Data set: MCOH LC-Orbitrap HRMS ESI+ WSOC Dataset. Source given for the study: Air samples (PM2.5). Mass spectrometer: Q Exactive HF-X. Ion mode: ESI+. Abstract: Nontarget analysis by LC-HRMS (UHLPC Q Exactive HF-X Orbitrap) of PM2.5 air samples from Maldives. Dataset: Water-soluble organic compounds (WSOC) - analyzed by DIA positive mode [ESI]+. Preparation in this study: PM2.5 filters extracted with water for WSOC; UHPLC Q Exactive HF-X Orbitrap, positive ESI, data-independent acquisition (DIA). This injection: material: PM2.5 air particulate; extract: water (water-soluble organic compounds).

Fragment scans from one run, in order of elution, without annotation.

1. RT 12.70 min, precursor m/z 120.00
[55.055, 1000]
[58.065, 367]
[59.073, 245]
[60.045, 222]
[65.039, 221]
[67.054, 335]
[79.059, 343]
[81.077, 293]
[91.059, 419]
[95.054, 204]

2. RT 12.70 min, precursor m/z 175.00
[53.003, 22]
[53.039, 33]
[55.055, 588]
[56.058, 25]
[83.093, 1000]
[84.096, 67]
[96.085, 22]
[100.116, 603]
[101.118, 43]
[114.091, 67]

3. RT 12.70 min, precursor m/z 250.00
[55.055, 619]
[59.061, 410]
[65.039, 510]
[67.054, 469]
[79.059, 542]
[81.077, 585]
[91.059, 1000]
[95.054, 443]
[95.090, 414]
[115.054, 537]

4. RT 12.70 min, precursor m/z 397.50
[55.055, 160]
[59.061, 1000]
[67.054, 70]
[79.059, 126]
[81.077, 145]
[83.093, 65]
[91.059, 110]
[180.175, 97]
[182.190, 140]
[308.087, 106]

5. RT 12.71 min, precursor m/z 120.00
[55.055, 1000]
[58.065, 385]
[59.073, 254]
[60.045, 206]
[65.039, 227]
[67.054, 338]
[79.059, 363]
[81.077, 309]
[91.059, 442]
[118.086, 201]

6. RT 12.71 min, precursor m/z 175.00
[53.039, 29]
[55.055, 548]
[56.058, 28]
[83.093, 1000]
[84.096, 68]
[100.116, 593]
[101.118, 43]
[114.091, 57]

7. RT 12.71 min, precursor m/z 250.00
[55.055, 582]
[65.039, 462]
[67.054, 494]
[79.059, 553]
[81.077, 571]
[91.059, 1000]
[95.053, 460]
[95.090, 439]
[107.087, 401]
[115.054, 548]

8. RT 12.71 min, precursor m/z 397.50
[55.055, 197]
[59.061, 1000]
[79.059, 135]
[81.077, 163]
[83.093, 88]
[91.059, 108]
[180.175, 97]
[182.190, 152]
[226.009, 88]
[308.087, 260]

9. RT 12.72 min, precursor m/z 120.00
[55.055, 1000]
[58.065, 402]
[59.073, 266]
[60.045, 229]
[65.039, 219]
[67.054, 371]
[79.059, 343]
[81.077, 308]
[91.059, 437]
[98.988, 214]

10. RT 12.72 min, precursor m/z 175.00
[53.039, 29]
[55.055, 573]
[56.058, 26]
[83.093, 1000]
[84.096, 65]
[100.116, 599]
[101.118, 37]
[114.091, 40]

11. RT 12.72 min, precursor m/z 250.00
[53.039, 405]
[55.055, 637]
[65.039, 507]
[67.054, 546]
[79.059, 567]
[81.077, 602]
[91.059, 1000]
[95.054, 456]
[95.090, 429]
[115.054, 536]

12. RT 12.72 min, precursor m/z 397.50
[55.055, 237]
[59.061, 1000]
[79.059, 154]
[81.077, 191]
[83.093, 123]
[91.060, 106]
[180.175, 111]
[182.191, 180]
[226.009, 184]
[308.087, 537]
